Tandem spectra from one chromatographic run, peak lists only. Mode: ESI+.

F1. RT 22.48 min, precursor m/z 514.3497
- [270.2624]=0.109
- [271.1674]=0.026
- [288.2451]=0.033
- [385.1309]=0.065
- [441.2437]=1.000
- [443.4070]=0.043
- [458.2709]=0.046
- [496.5462]=0.150
- [497.3157]=0.459
- [505.6635]=0.034

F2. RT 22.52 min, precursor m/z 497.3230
- [367.2279]=0.061
- [381.1828]=0.094
- [395.2429]=0.045
- [441.2003]=1.000
- [442.1886]=0.089
- [451.2384]=0.116
- [461.2337]=0.091
- [469.3423]=0.042
- [479.2156]=0.362
- [480.2828]=0.136

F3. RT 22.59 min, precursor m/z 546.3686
- [177.0503]=0.035
- [210.1435]=0.042
- [249.0697]=0.228
- [403.1746]=0.022
- [490.2831]=0.030
- [510.4190]=0.062
- [511.4640]=0.086
- [518.3544]=0.022
- [528.4642]=0.348
- [529.4002]=1.000

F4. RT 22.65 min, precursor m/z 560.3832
- [343.1418]=0.177
- [417.2919]=0.203
- [419.2938]=0.230
- [489.4675]=0.105
- [490.4138]=0.104
- [504.3366]=0.098
- [524.3566]=0.087
- [525.3519]=0.138
- [542.3549]=0.582
- [543.3662]=1.000

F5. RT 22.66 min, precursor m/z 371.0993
- [259.1782]=0.033
- [287.1314]=0.018
- [313.1538]=0.014
- [314.1458]=0.029
- [315.1310]=0.173
- [335.3122]=0.016
- [343.1783]=0.031
- [352.2613]=0.044
- [353.2417]=0.145
- [355.0275]=1.000

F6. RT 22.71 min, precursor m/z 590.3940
- [132.0655]=0.409
- [177.0577]=0.293
- [380.3086]=0.061
- [381.3600]=0.063
- [447.2394]=0.037
- [449.3633]=0.034
- [555.4742]=0.049
- [560.2901]=0.044
- [572.5125]=0.125
- [573.4369]=1.000

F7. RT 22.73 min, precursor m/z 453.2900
- [353.1929]=0.262
- [382.2278]=0.243
- [383.2119]=0.496
- [397.2332]=0.168
- [411.1779]=0.163
- [415.3098]=1.000
- [416.3184]=0.444
- [417.3185]=0.173
- [435.3162]=0.400
- [453.2930]=0.259

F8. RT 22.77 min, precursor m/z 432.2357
- [171.0921]=0.560
- [172.0916]=0.461
- [288.2235]=0.175
- [315.2092]=0.314
- [329.2911]=0.438
- [330.2442]=0.212
- [376.2201]=0.246
- [413.3263]=0.174
- [414.2716]=0.582
- [415.2158]=1.000

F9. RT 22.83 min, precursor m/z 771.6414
- [184.0059]=0.102
- [459.2215]=0.053
- [586.6270]=0.050
- [630.6019]=0.049
- [673.6420]=0.109
- [711.5771]=0.050
- [741.4532]=0.069
- [753.5754]=0.289
- [754.5951]=1.000
- [755.6090]=0.049

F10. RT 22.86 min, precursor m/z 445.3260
- [288.2740]=0.043
- [333.1689]=0.021
- [345.2302]=1.000
- [346.2602]=0.028
- [385.2673]=0.016
- [389.2191]=0.238
- [415.3229]=0.122
- [427.2997]=0.216
- [428.1658]=0.021
- [429.0930]=0.089

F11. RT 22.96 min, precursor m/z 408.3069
- [220.1258]=0.178
- [221.1140]=0.986
- [222.1763]=0.228
- [249.1129]=0.241
- [250.1328]=1.000
- [266.1276]=0.687
- [352.1733]=0.325
- [362.2813]=0.653
- [390.3065]=0.492
- [391.2691]=0.265

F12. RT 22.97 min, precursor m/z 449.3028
- [239.1049]=0.330
- [343.2392]=0.149
- [379.1880]=0.174
- [392.2497]=0.163
- [393.2119]=1.000
- [413.2831]=0.406
- [419.2332]=0.242
- [421.3066]=0.174
- [431.3156]=0.466
- [432.3132]=0.188

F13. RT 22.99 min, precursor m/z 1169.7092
- [536.5738]=0.237
- [554.5844]=0.085
- [698.5878]=0.445
- [716.5496]=0.147
- [857.5323]=0.060
- [860.7736]=0.158
- [878.7735]=0.110
- [1082.7295]=0.103
- [1151.2375]=0.144
- [1151.8434]=1.000

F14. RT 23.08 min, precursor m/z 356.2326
- [164.0777]=0.071
- [177.0901]=0.066
- [180.0600]=0.556
- [192.0878]=0.319
- [193.0851]=0.057
- [299.1651]=0.060
- [300.1520]=1.000
- [310.2426]=0.104
- [328.2162]=0.112
- [338.2698]=0.160

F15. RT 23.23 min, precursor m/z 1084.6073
- [289.1441]=0.211
- [535.3555]=0.310
- [777.5792]=0.142
- [779.4531]=0.088
- [819.4589]=1.000
- [857.4044]=0.557
- [909.5166]=0.110
- [969.5789]=0.148
- [1067.6665]=0.138
- [1084.6072]=0.116

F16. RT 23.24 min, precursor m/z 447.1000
- [135.0798]=0.113
- [247.2045]=0.074
- [265.0974]=0.191
- [321.1601]=0.298
- [335.1752]=0.201
- [345.2382]=0.232
- [346.2410]=0.743
- [347.2448]=0.075
- [391.2377]=1.000
- [416.3185]=0.094

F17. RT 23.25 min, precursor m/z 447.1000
- [305.3126]=0.031
- [321.1351]=0.036
- [345.2778]=0.039
- [346.2325]=0.133
- [390.3241]=0.060
- [391.2289]=1.000
- [428.3423]=0.064
- [429.2922]=0.180
- [430.3923]=0.036
- [431.0778]=0.113

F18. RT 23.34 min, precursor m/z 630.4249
- [155.0438]=0.061
- [172.0971]=0.298
- [341.3008]=0.065
- [345.2620]=0.044
- [347.1739]=0.104
- [403.2174]=0.486
- [459.3132]=1.000
- [574.3953]=0.096
- [612.3427]=0.061
- [613.4266]=0.413

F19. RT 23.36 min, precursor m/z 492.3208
- [210.1841]=1.000
- [211.1874]=0.188
- [227.2104]=0.287
- [228.2141]=0.069
- [270.2775]=0.033
- [320.3280]=0.035
- [338.3406]=0.014
- [456.4153]=0.018
- [474.4283]=0.086
- [475.4321]=0.062

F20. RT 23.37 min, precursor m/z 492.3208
- [209.1907]=0.024
- [210.1173]=1.000
- [211.1289]=0.290
- [227.1687]=0.368
- [228.1526]=0.101
- [435.2680]=0.017
- [436.2131]=0.071
- [473.4975]=0.027
- [474.4248]=0.500
- [475.3936]=0.458

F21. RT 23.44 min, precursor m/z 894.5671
- [543.2864]=0.054
- [597.2391]=0.078
- [653.2669]=0.424
- [691.3527]=0.121
- [709.3015]=1.000
- [747.4383]=0.233
- [765.3530]=0.827
- [803.5709]=0.074
- [821.3793]=0.080
- [859.5624]=0.069

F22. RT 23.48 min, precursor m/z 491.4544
- [209.2005]=0.022
- [210.1581]=1.000
- [227.1709]=0.350
- [354.2097]=0.027
- [369.1631]=0.019
- [417.2610]=0.023
- [435.2251]=0.298
- [453.3006]=0.017
- [473.3567]=0.077
- [474.4396]=0.607

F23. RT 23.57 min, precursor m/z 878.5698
- [527.3178]=0.122
- [637.2710]=0.114
- [675.4362]=0.076
- [693.3221]=0.486
- [731.4589]=0.369
- [749.3870]=1.000
- [787.5085]=0.098
- [805.3569]=0.137
- [843.6470]=0.084
- [860.6232]=0.114

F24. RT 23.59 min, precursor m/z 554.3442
- [270.2515]=0.089
- [295.1746]=0.320
- [304.2914]=0.074
- [344.1823]=0.111
- [372.2464]=0.060
- [413.3499]=0.061
- [498.3958]=0.054
- [536.4743]=0.171
- [537.3460]=1.000
- [537.9620]=0.032

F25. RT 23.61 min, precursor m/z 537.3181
- [191.0805]=0.312
- [209.0462]=0.085
- [269.0828]=1.000
- [270.1154]=0.120
- [289.1700]=0.159
- [439.2296]=0.147
- [504.1124]=0.087
- [518.5193]=0.418
- [519.4833]=0.562
- [520.2422]=0.359

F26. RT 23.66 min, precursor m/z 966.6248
- [599.3469]=0.026
- [671.5214]=0.036
- [819.4807]=0.321
- [837.4834]=1.000
- [875.5393]=0.536
- [893.5052]=0.892
- [894.1140]=0.042
- [931.6161]=0.234
- [948.6021]=0.034
- [949.5687]=0.100

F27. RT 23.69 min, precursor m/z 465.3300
- [177.0891]=0.046
- [178.1529]=0.036
- [259.1352]=0.126
- [377.2391]=0.038
- [408.0760]=0.038
- [409.2706]=1.000
- [410.3088]=0.044
- [429.3908]=0.090
- [447.3290]=0.160
- [448.3259]=0.122

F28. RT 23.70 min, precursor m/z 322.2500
- [102.0910]=0.046
- [212.2362]=1.000
- [242.2466]=0.620
- [322.2480]=0.200

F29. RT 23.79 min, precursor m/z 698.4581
- [518.5079]=0.354
- [536.4657]=0.143
- [569.2767]=0.119
- [600.5826]=0.111
- [607.3948]=0.146
- [625.3740]=1.000
- [663.4622]=0.114
- [668.3603]=0.069
- [680.5333]=0.247
- [681.4478]=0.684

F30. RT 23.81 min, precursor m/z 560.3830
- [417.2481]=0.088
- [419.4552]=0.282
- [473.3502]=0.068
- [487.3570]=0.069
- [491.2446]=0.139
- [504.3754]=0.244
- [524.4261]=0.078
- [525.3284]=0.210
- [542.3500]=0.676
- [543.3508]=1.000

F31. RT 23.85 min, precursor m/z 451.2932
- [351.1923]=0.599
- [369.2337]=0.069
- [381.2185]=0.410
- [394.2974]=0.069
- [395.2452]=0.269
- [413.3438]=0.107
- [415.3244]=1.000
- [416.3161]=0.099
- [421.3393]=0.089
- [433.3415]=0.256

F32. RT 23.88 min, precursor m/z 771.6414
- [184.0463]=0.353
- [228.2188]=0.358
- [244.0922]=0.555
- [432.3553]=0.297
- [433.2317]=0.434
- [459.2678]=0.435
- [599.4898]=0.385
- [673.5823]=0.308
- [753.5543]=1.000
- [754.6004]=0.813

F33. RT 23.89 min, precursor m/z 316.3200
- [88.0947]=0.011
- [106.0644]=0.070
- [255.2495]=0.011
- [260.1241]=0.023
- [270.2068]=0.153
- [296.2874]=0.091
- [297.2906]=1.000
- [298.2731]=0.987
- [299.2223]=0.011

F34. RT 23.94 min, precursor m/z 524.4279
- [183.9837]=0.040
- [254.1886]=0.042
- [270.2247]=0.292
- [286.0645]=0.040
- [288.2541]=0.038
- [342.1814]=0.048
- [469.1520]=0.039
- [506.4131]=0.610
- [507.4250]=0.235
- [524.4344]=1.000

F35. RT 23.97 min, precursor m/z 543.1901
- [283.1934]=0.173
- [482.3227]=0.176
- [486.3144]=0.420
- [487.2772]=0.663
- [496.2305]=0.136
- [507.4130]=0.189
- [508.3756]=0.240
- [524.5519]=0.326
- [525.5173]=0.935
- [526.2672]=1.000

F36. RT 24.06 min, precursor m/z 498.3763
- [270.1600]=0.041
- [288.1259]=0.076
- [298.2715]=0.468
- [299.2068]=0.033
- [316.2733]=0.029
- [441.1873]=0.052
- [442.2538]=0.117
- [479.4268]=0.045
- [480.3790]=1.000
- [481.3705]=0.152

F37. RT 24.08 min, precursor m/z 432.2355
- [311.2863]=1.000
- [312.2540]=0.045
- [320.9289]=0.029
- [322.8765]=0.024
- [343.0294]=0.043
- [344.0138]=0.099
- [376.3041]=0.030
- [386.2892]=0.027
- [414.3171]=0.066
- [415.2611]=0.134

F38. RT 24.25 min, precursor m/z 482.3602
- [259.1523]=0.083
- [270.3348]=0.015
- [370.2330]=0.012
- [409.2680]=0.116
- [426.3206]=0.054
- [463.8023]=0.018
- [464.4994]=0.158
- [465.3672]=1.000

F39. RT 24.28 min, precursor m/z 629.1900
- [171.0682]=0.088
- [341.2755]=1.000
- [342.2886]=0.837
- [343.2748]=0.163
- [345.2414]=0.159
- [371.0306]=0.081
- [372.1441]=0.149
- [610.5987]=0.103
- [611.4964]=0.278
- [612.4839]=0.098

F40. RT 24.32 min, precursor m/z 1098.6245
- [289.1382]=0.133
- [549.3243]=0.309
- [573.3485]=0.095
- [741.4179]=0.048
- [793.3887]=0.082
- [833.4918]=1.000
- [857.4841]=0.353
- [909.5352]=0.078
- [983.5547]=0.100
- [1081.6725]=0.066

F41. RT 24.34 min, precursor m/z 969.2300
- [339.9348]=0.056
- [341.0125]=0.028
- [567.2785]=0.017
- [594.2025]=0.353
- [595.1913]=1.000
- [596.3373]=0.010
- [612.1591]=0.053
- [613.1767]=0.134
- [950.8040]=0.018
- [952.0840]=0.129

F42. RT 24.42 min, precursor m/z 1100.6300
- [549.4009]=0.171
- [550.3336]=0.278
- [551.3328]=0.168
- [834.5259]=0.596
- [835.4775]=1.000
- [858.5068]=0.173
- [859.4866]=0.376
- [911.4572]=0.145
- [985.5833]=0.145
- [1083.6281]=0.154

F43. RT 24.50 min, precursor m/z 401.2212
- [219.1073]=0.014
- [270.2897]=0.017
- [289.0249]=0.020
- [345.1244]=1.000
- [345.7294]=0.040
- [365.3195]=0.014
- [383.2878]=0.049
- [401.2199]=0.231

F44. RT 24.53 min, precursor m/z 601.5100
- [203.1086]=0.033
- [204.1309]=0.031
- [269.1573]=0.053
- [270.1758]=0.071
- [271.1537]=0.048
- [313.2235]=0.568
- [314.2280]=1.000
- [315.2322]=0.597
- [368.2263]=0.023
- [583.4023]=0.029

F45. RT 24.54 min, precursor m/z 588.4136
- [132.0697]=1.000
- [270.2967]=0.048
- [392.3069]=0.077
- [447.3795]=0.023
- [476.3284]=0.024
- [532.2379]=0.140
- [544.4944]=0.026
- [553.4424]=0.072
- [570.4220]=0.219
- [571.4293]=0.410

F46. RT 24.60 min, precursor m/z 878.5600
- [287.0295]=0.164
- [594.3404]=0.234
- [621.5759]=0.157
- [640.4836]=0.115
- [693.5767]=0.274
- [712.4481]=0.145
- [818.4821]=0.117
- [844.5779]=0.158
- [860.5634]=1.000
- [861.3679]=0.301

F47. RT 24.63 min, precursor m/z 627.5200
- [171.0685]=0.028
- [203.1530]=0.047
- [269.2180]=0.073
- [270.2043]=0.051
- [313.2355]=0.040
- [314.2600]=0.048
- [339.2807]=0.425
- [340.2805]=0.719
- [341.3044]=1.000
- [370.2535]=0.038

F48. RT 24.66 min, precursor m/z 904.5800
- [286.9213]=0.512
- [288.0490]=0.104
- [385.4171]=0.058
- [640.5548]=0.046
- [648.4081]=0.089
- [686.5020]=0.043
- [844.7762]=0.261
- [875.6230]=0.046
- [886.6121]=0.338
- [887.7832]=1.000

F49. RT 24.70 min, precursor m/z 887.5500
- [369.3005]=0.031
- [370.3078]=0.036
- [371.3127]=0.022
- [625.5516]=0.190
- [626.5530]=0.306
- [627.5348]=1.000
- [628.1492]=0.046
- [851.6965]=0.025
- [869.6134]=0.166
- [870.6019]=0.036

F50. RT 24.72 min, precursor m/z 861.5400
- [523.1951]=0.056
- [537.2999]=0.059
- [599.5322]=0.223
- [600.5157]=0.288
- [601.5173]=1.000
- [676.5930]=0.119
- [801.6391]=0.058
- [832.5527]=0.058
- [843.5901]=0.490
- [844.6002]=0.103

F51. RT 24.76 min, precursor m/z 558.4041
- [270.2498]=0.264
- [299.1628]=0.198
- [417.2939]=0.296
- [469.2319]=0.374
- [485.3525]=0.195
- [502.3010]=0.429
- [522.3384]=0.420
- [540.3819]=1.000
- [541.3807]=0.496
- [549.6187]=0.222

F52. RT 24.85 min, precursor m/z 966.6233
- [763.4075]=0.295
- [781.4183]=0.537
- [785.5582]=0.452
- [803.4968]=0.438
- [819.4851]=0.607
- [837.4460]=0.550
- [841.5725]=0.920
- [859.5085]=0.469
- [897.6288]=1.000
- [931.6389]=0.626

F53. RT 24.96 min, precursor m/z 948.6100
- [341.3956]=0.063
- [385.3635]=0.065
- [679.3873]=0.044
- [688.5607]=0.077
- [763.3525]=0.111
- [801.6273]=0.041
- [819.5116]=0.213
- [913.6308]=0.044
- [930.7242]=0.103
- [931.7374]=1.000

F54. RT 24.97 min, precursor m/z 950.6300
- [476.3932]=0.138
- [690.4105]=0.226
- [765.4958]=0.319
- [803.4626]=0.182
- [807.5518]=0.150
- [821.5564]=0.343
- [890.6852]=0.323
- [915.6246]=0.199
- [932.7217]=0.282
- [933.7728]=1.000

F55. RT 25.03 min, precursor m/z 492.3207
- [210.0985]=0.061
- [227.1663]=0.029
- [270.3008]=0.069
- [338.3537]=0.043
- [380.2372]=0.045
- [435.2610]=0.199
- [436.2581]=0.620
- [474.3066]=0.459
- [475.3203]=1.000
- [476.2044]=0.032

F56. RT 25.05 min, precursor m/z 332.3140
- [122.0466]=0.517
- [195.1836]=0.085
- [196.1410]=0.091
- [276.2455]=0.117
- [277.0445]=0.046
- [284.2824]=0.320
- [297.2742]=0.040
- [314.2475]=0.502
- [315.2139]=0.148
- [332.3129]=1.000

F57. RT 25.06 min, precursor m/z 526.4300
- [195.1419]=0.027
- [196.1557]=0.019
- [270.3148]=0.182
- [271.3087]=0.210
- [272.3137]=0.020
- [281.1947]=0.026
- [282.1902]=0.032
- [343.2742]=0.027
- [507.5192]=1.000
- [508.4860]=0.193

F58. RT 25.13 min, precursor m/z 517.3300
- [403.2176]=0.020
- [404.2231]=0.068
- [405.2108]=0.035
- [459.3434]=0.151
- [460.2956]=1.000
- [461.2376]=0.579
- [461.9331]=0.024

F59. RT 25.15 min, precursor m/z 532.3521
- [391.3001]=0.100
- [420.2001]=0.057
- [474.2889]=0.179
- [475.3393]=0.298
- [476.3012]=1.000
- [486.3978]=0.099
- [497.4211]=0.075
- [513.4919]=0.092
- [514.4359]=0.279
- [515.3996]=0.258

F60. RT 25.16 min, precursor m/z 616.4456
- [298.2614]=0.124
- [328.3307]=0.166
- [515.3636]=0.236
- [560.3046]=0.220
- [573.4443]=0.135
- [580.5085]=0.180
- [581.4305]=0.219
- [598.2262]=1.000
- [599.3660]=0.509
- [607.5407]=0.775

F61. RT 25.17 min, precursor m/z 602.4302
- [163.0674]=0.211
- [239.1718]=0.217
- [265.2023]=0.426
- [289.2125]=0.187
- [290.2098]=0.196
- [319.2380]=0.271
- [345.2475]=0.573
- [346.2525]=1.000
- [528.5143]=0.214
- [585.4241]=0.197

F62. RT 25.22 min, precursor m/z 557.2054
- [183.1211]=0.139
- [297.1842]=0.019
- [298.2392]=0.012
- [339.9964]=0.107
- [501.2633]=0.040
- [538.5534]=0.023
- [540.1423]=1.000

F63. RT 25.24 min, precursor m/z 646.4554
- [132.0751]=0.968
- [341.3633]=0.147
- [419.4133]=0.154
- [420.4287]=0.123
- [437.3935]=0.526
- [590.4485]=0.293
- [600.4126]=0.112
- [611.2411]=0.422
- [628.5259]=0.953
- [629.4657]=1.000

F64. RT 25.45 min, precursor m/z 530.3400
- [270.2155]=0.037
- [389.2647]=0.142
- [417.2697]=0.035
- [456.2297]=0.036
- [473.2700]=0.448
- [474.2739]=0.665
- [475.2544]=0.171
- [511.4594]=0.070
- [512.4631]=0.238
- [513.3251]=1.000

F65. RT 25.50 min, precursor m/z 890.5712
- [282.9620]=0.159
- [505.2256]=0.219
- [609.5406]=0.328
- [630.7697]=0.151
- [631.5085]=0.320
- [705.5142]=0.331
- [834.5445]=0.288
- [855.5223]=0.167
- [872.5867]=1.000
- [873.5093]=0.191

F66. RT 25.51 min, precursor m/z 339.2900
- [81.0903]=0.132
- [95.0863]=0.174
- [109.0736]=0.152
- [121.0447]=0.174
- [135.0491]=0.212
- [149.0831]=0.164
- [247.2064]=0.519
- [265.2023]=1.000
- [283.1306]=0.563
- [321.2627]=0.271

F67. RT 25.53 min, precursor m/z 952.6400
- [711.4013]=0.183
- [749.4263]=0.099
- [766.4886]=0.285
- [767.4491]=0.615
- [805.5104]=0.260
- [822.4935]=0.332
- [823.5224]=1.000
- [861.5715]=0.094
- [879.5773]=0.138
- [917.6710]=0.133

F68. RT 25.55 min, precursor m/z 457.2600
- [301.1415]=0.101
- [345.1143]=0.044
- [355.1861]=0.022
- [357.2441]=0.365
- [373.1947]=0.031
- [383.1703]=0.033
- [401.1986]=1.000
- [401.8479]=0.042
- [421.2656]=0.024
- [439.2693]=0.284

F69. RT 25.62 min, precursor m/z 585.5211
- [203.1418]=0.311
- [269.1816]=1.000
- [271.1923]=0.144
- [281.2121]=0.284
- [287.1830]=0.195
- [297.1349]=0.532
- [298.1536]=0.452
- [299.2580]=0.182
- [353.2904]=0.141
- [567.4765]=0.122

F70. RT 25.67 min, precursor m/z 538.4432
- [270.2328]=0.111
- [271.2040]=0.012
- [288.2515]=0.033
- [289.2517]=0.028
- [295.1457]=0.024
- [304.2528]=0.016
- [356.2280]=0.031
- [520.4515]=0.835
- [521.4167]=0.257
- [538.4489]=1.000

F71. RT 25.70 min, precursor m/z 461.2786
- [331.1594]=0.029
- [387.2328]=0.243
- [405.2572]=1.000
- [425.3000]=0.015
- [443.3005]=0.202

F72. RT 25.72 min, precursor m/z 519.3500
- [388.2303]=0.028
- [406.2395]=0.047
- [444.3015]=0.130
- [445.3045]=0.069
- [461.3379]=0.145
- [462.3108]=1.000
- [463.2613]=0.515
- [463.9380]=0.023
- [500.3457]=0.070
- [501.3647]=0.042

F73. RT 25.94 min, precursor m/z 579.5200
- [239.1805]=0.148
- [240.1750]=0.169
- [247.1700]=0.054
- [248.1884]=0.066
- [265.2025]=0.244
- [266.2037]=0.316
- [267.1915]=0.111
- [322.2467]=0.079
- [505.5695]=0.067
- [579.5286]=1.000

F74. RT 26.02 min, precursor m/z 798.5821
- [184.1028]=0.026
- [313.1687]=0.021
- [459.2217]=0.084
- [460.2241]=0.086
- [599.5203]=1.000
- [613.5298]=0.617
- [657.5572]=0.020
- [762.4871]=0.014
- [780.5593]=0.106
- [781.5073]=0.024

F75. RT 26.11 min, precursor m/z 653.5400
- [169.0629]=0.138
- [171.0559]=0.146
- [183.0622]=0.119
- [185.0930]=0.128
- [267.2025]=0.124
- [341.2888]=0.845
- [342.2968]=1.000
- [343.2865]=0.182
- [367.2486]=0.160
- [368.2324]=0.201

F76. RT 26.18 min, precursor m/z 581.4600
- [270.2757]=1.000
- [271.2677]=0.561
- [281.1548]=0.018
- [337.2117]=0.064
- [338.2223]=0.038
- [354.3280]=0.027
- [371.0567]=0.106
- [525.3599]=0.139
- [562.5065]=0.133
- [563.4944]=0.300

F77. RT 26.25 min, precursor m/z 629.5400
- [203.1205]=0.035
- [204.1064]=0.030
- [269.1774]=0.051
- [270.1823]=0.059
- [271.1975]=0.031
- [341.2824]=0.591
- [342.2806]=1.000
- [343.2738]=0.495
- [344.1686]=0.032
- [629.5461]=0.025

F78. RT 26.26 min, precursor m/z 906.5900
- [283.0558]=0.140
- [622.6326]=0.134
- [628.7618]=0.148
- [646.6481]=0.230
- [846.6366]=0.145
- [850.4559]=0.173
- [870.4686]=0.208
- [877.6589]=0.297
- [888.7309]=0.643
- [889.5301]=1.000

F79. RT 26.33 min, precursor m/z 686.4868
- [175.0567]=0.086
- [193.1024]=0.076
- [211.0879]=0.037
- [228.1336]=1.000
- [347.1432]=0.053
- [403.2006]=0.145
- [459.3012]=0.259
- [613.4088]=0.053
- [668.5084]=0.027
- [669.4956]=0.498

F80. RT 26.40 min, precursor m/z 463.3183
- [290.2381]=0.208
- [337.1456]=0.138
- [341.4039]=0.102
- [390.1919]=0.133
- [407.2580]=0.798
- [425.2831]=0.210
- [427.4306]=0.139
- [445.3777]=1.000
- [446.3128]=0.476
- [448.2736]=0.160

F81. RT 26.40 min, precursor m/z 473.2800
- [185.1528]=0.054
- [211.0508]=0.168
- [298.3095]=0.046
- [305.0921]=0.457
- [327.2278]=0.192
- [361.1546]=1.000
- [373.2691]=0.163
- [397.3051]=0.034
- [417.2166]=0.781
- [427.3158]=0.331

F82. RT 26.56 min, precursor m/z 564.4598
- [265.1049]=0.011
- [270.2559]=1.000
- [271.2520]=0.043
- [288.3579]=0.015
- [321.2021]=0.217
- [322.2025]=0.015
- [382.3065]=0.011
- [546.4857]=0.447
- [547.4586]=0.055

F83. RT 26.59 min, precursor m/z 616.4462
- [298.2645]=0.138
- [327.2404]=0.312
- [328.3424]=0.170
- [341.2924]=0.375
- [345.3029]=0.196
- [560.3701]=0.197
- [581.3944]=0.171
- [598.3621]=1.000
- [599.4397]=0.493
- [607.6232]=0.441

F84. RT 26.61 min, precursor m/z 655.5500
- [199.0844]=0.356
- [201.0916]=0.374
- [213.1082]=0.364
- [341.2767]=0.825
- [342.2712]=0.926
- [369.2618]=0.668
- [370.2617]=1.000
- [521.3978]=0.395
- [599.3774]=0.482
- [637.4437]=0.480

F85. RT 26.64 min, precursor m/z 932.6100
- [286.9454]=1.000
- [627.6276]=0.443
- [668.5887]=0.149
- [672.5817]=0.230
- [729.4865]=0.187
- [747.5553]=0.224
- [803.4584]=0.246
- [876.6570]=0.251
- [903.6346]=0.185
- [914.6207]=0.642

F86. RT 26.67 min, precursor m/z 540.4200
- [270.2328]=0.785
- [271.2336]=0.185
- [288.2516]=0.151
- [344.2451]=0.120
- [358.1877]=0.090
- [466.4331]=0.098
- [484.3465]=1.000
- [521.4820]=0.478
- [522.4164]=0.891
- [523.4057]=0.180

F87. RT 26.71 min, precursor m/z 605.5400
- [263.1902]=0.326
- [264.1920]=0.304
- [265.1950]=1.000
- [266.2053]=0.351
- [267.2113]=0.480
- [319.2305]=0.305
- [320.2215]=0.415
- [321.2322]=0.300
- [530.5106]=0.260
- [531.5027]=0.244

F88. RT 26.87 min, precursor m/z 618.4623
- [265.2962]=0.092
- [279.2728]=0.126
- [341.3120]=0.123
- [342.2917]=0.134
- [343.3072]=0.177
- [531.3448]=0.565
- [562.4269]=0.105
- [583.4604]=0.106
- [600.4233]=1.000
- [601.4307]=0.547

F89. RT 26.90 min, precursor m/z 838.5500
- [627.5558]=0.124
- [639.5798]=0.017
- [651.5878]=0.088
- [652.6263]=0.140
- [653.5594]=1.000
- [654.3094]=0.035
- [740.6085]=0.011
- [820.5801]=0.031

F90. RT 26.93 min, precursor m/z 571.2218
- [197.1225]=0.166
- [298.3161]=0.019
- [339.9641]=0.090
- [514.3368]=0.047
- [515.3093]=0.167
- [535.3842]=0.019
- [552.4623]=0.061
- [554.0515]=1.000
- [554.7030]=0.025
- [562.9279]=0.048

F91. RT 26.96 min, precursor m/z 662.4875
- [184.0475]=0.183
- [341.2692]=0.385
- [419.4077]=0.101
- [551.3615]=0.149
- [606.3576]=0.118
- [607.3688]=1.000
- [626.8517]=0.106
- [627.6027]=0.235
- [644.3866]=0.500
- [645.4899]=0.746

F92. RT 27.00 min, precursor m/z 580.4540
- [237.0776]=0.014
- [270.2496]=1.000
- [271.1614]=0.034
- [281.1111]=0.018
- [337.1610]=0.089
- [398.2467]=0.013
- [524.4167]=0.019
- [547.4907]=0.033
- [562.4777]=0.303
- [563.4815]=0.020

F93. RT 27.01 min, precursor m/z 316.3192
- [106.0931]=0.078
- [245.1223]=0.011
- [246.2711]=0.011
- [260.2490]=0.037
- [270.2038]=0.133
- [274.1230]=0.013
- [288.2223]=0.009
- [298.2420]=0.199
- [299.2087]=0.023
- [316.3151]=1.000

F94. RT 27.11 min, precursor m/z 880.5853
- [184.0024]=0.164
- [570.3345]=0.302
- [621.5079]=0.244
- [681.7369]=0.129
- [793.5743]=0.614
- [844.8007]=0.149
- [845.6602]=0.221
- [862.0139]=0.156
- [862.6772]=1.000
- [863.6503]=0.269

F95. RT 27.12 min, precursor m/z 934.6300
- [283.0988]=0.086
- [652.6860]=0.073
- [673.6400]=0.135
- [674.5693]=1.000
- [676.6218]=0.058
- [878.5897]=0.055
- [898.6485]=0.051
- [899.7726]=0.045
- [905.6306]=0.063
- [916.6375]=0.214

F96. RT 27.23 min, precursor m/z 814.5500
- [183.9572]=0.011
- [603.5424]=0.062
- [627.5734]=0.100
- [628.5682]=0.148
- [629.5425]=1.000
- [630.4505]=0.020
- [716.6213]=0.011
- [796.5629]=0.030

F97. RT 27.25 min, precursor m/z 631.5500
- [267.2044]=0.196
- [268.2200]=0.177
- [289.1997]=0.206
- [290.1971]=0.227
- [342.2816]=0.190
- [345.2481]=0.710
- [346.2516]=1.000
- [347.2557]=0.236
- [556.5294]=0.187
- [631.5563]=0.899

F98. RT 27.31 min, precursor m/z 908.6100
- [628.5999]=0.184
- [647.4940]=0.103
- [648.5057]=1.000
- [649.6125]=0.136
- [650.5904]=0.568
- [712.6174]=0.104
- [873.4628]=0.107
- [879.5529]=0.457
- [890.5762]=0.584
- [891.7307]=0.116

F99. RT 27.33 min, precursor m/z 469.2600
- [298.2593]=0.015
- [316.3815]=0.013
- [367.2410]=0.011
- [395.2581]=0.011
- [399.1730]=0.402
- [413.2425]=0.054
- [433.2664]=1.000
- [433.9191]=0.041
- [451.3040]=0.037

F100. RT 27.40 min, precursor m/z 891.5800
- [507.3887]=0.055
- [539.3849]=0.074
- [629.6035]=0.178
- [630.5984]=0.394
- [631.5701]=1.000
- [706.6415]=0.091
- [831.6447]=0.059
- [856.5615]=0.055
- [873.6147]=0.268
- [874.6513]=0.064

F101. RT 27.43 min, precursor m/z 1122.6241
- [289.1473]=0.091
- [573.3685]=0.169
- [741.4142]=0.062
- [759.4849]=0.063
- [857.4632]=1.000
- [858.1595]=0.036
- [909.4902]=0.076
- [989.5834]=0.115
- [1007.5549]=0.077
- [1105.5745]=0.195

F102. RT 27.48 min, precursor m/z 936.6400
- [676.5870]=0.576
- [694.4532]=0.220
- [695.4167]=0.246
- [732.6007]=0.135
- [733.4725]=0.224
- [749.5839]=0.123
- [750.5144]=0.452
- [751.4644]=1.000
- [807.5351]=0.241
- [901.6853]=0.191

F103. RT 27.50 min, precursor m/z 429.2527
- [279.1736]=0.014
- [298.3177]=0.015
- [317.0319]=0.037
- [318.9229]=0.043
- [327.2418]=0.019
- [341.0285]=0.116
- [373.2055]=1.000
- [374.1415]=0.034
- [410.4000]=0.018
- [411.3298]=0.084

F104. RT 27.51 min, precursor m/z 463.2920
- [197.0599]=0.022
- [363.1912]=0.659
- [363.7937]=0.024
- [407.2535]=0.083
- [427.3221]=1.000
- [428.3618]=0.024
- [433.3049]=0.084
- [445.3452]=0.161
- [446.2463]=0.023
- [463.2914]=0.501

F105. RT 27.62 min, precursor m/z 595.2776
- [221.2088]=0.012
- [239.1815]=0.306
- [321.9938]=0.228
- [356.9855]=0.012
- [371.0588]=0.018
- [538.4150]=0.012
- [539.3502]=0.031
- [576.6296]=0.029
- [578.1941]=1.000

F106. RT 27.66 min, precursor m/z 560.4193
- [251.1635]=0.125
- [417.2960]=0.103
- [473.4255]=0.088
- [500.5049]=0.154
- [504.3806]=0.630
- [514.4989]=0.119
- [522.3738]=0.086
- [524.4513]=0.142
- [542.4126]=1.000
- [543.3952]=0.546

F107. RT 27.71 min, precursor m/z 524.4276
- [254.2508]=0.018
- [270.2798]=1.000
- [271.2504]=0.073
- [281.1626]=0.024
- [288.2954]=0.030
- [398.2976]=0.015
- [468.3802]=0.021
- [469.2917]=0.015
- [506.4594]=0.366
- [507.4336]=0.133

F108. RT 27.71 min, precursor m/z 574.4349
- [102.1273]=1.000
- [165.0879]=0.069
- [181.0869]=0.062
- [216.2061]=0.045
- [298.3087]=0.079
- [319.1531]=0.172
- [444.7297]=0.045
- [495.1787]=0.039
- [500.4137]=0.048
- [574.4397]=0.084

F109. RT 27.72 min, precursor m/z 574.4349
- [319.1041]=0.802
- [375.2550]=0.344
- [427.2882]=0.203
- [455.3294]=0.300
- [500.4263]=0.259
- [518.3130]=1.000
- [528.3589]=0.207
- [556.3008]=0.776
- [557.4075]=0.415
- [574.4268]=0.617

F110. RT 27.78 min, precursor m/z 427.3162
- [327.2245]=1.000
- [345.2421]=0.070
- [353.2025]=0.015
- [370.2656]=0.019
- [371.2585]=0.124
- [381.3676]=0.026
- [397.3344]=0.152
- [408.4099]=0.016
- [409.3368]=0.223
- [427.3187]=0.986

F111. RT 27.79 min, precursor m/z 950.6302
- [597.2454]=0.053
- [653.2758]=0.290
- [691.3911]=0.082
- [709.3152]=0.884
- [747.4388]=0.209
- [765.3621]=1.000
- [766.1226]=0.046
- [803.4854]=0.088
- [821.4053]=0.168
- [859.5620]=0.047

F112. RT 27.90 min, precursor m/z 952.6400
- [654.3076]=0.235
- [655.3600]=0.257
- [692.5107]=0.136
- [709.4082]=0.160
- [710.4062]=0.519
- [711.3516]=0.757
- [749.4351]=0.179
- [766.4374]=0.626
- [767.4407]=1.000
- [823.4826]=0.191

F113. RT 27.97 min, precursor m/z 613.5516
- [203.1053]=0.357
- [253.1938]=0.131
- [269.1788]=1.000
- [271.2010]=0.184
- [287.1825]=0.258
- [309.2467]=0.267
- [327.2377]=0.704
- [381.2924]=0.187
- [557.3370]=0.331
- [595.3893]=0.278

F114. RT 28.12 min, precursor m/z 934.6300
- [527.3325]=0.077
- [637.3733]=0.060
- [674.5835]=0.054
- [693.3135]=0.301
- [731.4398]=0.274
- [749.3724]=1.000
- [787.5717]=0.114
- [805.5834]=0.224
- [843.5694]=0.070
- [899.7036]=0.105

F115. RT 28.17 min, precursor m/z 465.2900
- [126.8791]=0.005
- [210.1843]=0.012
- [327.2270]=0.014
- [364.2051]=0.013
- [365.2007]=0.305
- [427.3155]=0.213
- [429.3230]=0.023
- [435.2790]=0.028
- [447.2795]=0.021
- [465.2896]=1.000

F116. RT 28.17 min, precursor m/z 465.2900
- [210.2603]=0.075
- [364.2230]=0.121
- [365.2115]=1.000
- [409.3094]=0.205
- [427.3426]=0.720
- [428.3170]=0.091
- [429.3478]=0.127
- [435.2805]=0.132
- [447.3609]=0.407
- [448.3178]=0.062

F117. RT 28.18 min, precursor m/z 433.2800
- [98.9838]=0.019
- [315.2275]=0.027
- [321.1236]=0.044
- [327.2274]=0.033
- [351.2038]=0.035
- [363.2040]=0.175
- [377.1855]=0.068
- [377.2588]=0.013
- [397.3055]=0.392
- [433.2818]=1.000

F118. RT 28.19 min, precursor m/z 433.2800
- [320.9460]=0.088
- [322.9132]=0.067
- [351.2830]=0.067
- [363.2083]=0.542
- [364.2670]=0.044
- [377.2047]=1.000
- [397.3062]=0.671
- [398.2657]=0.064
- [415.3409]=0.209
- [416.3029]=0.080

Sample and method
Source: Homo sapiens
Acquired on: LTQ Orbitrap Velos
Study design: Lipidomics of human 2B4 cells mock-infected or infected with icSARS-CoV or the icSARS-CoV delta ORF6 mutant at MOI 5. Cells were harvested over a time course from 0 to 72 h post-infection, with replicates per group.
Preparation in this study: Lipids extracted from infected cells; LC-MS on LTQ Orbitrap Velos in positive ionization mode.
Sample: material: cells; treatment: icSARS-CoV infection; strain: 2B4; method: lipidomics, positive ionization, LTQ Orbitrap Velos; dose: MOI 5; time: 12 h post-infection
Data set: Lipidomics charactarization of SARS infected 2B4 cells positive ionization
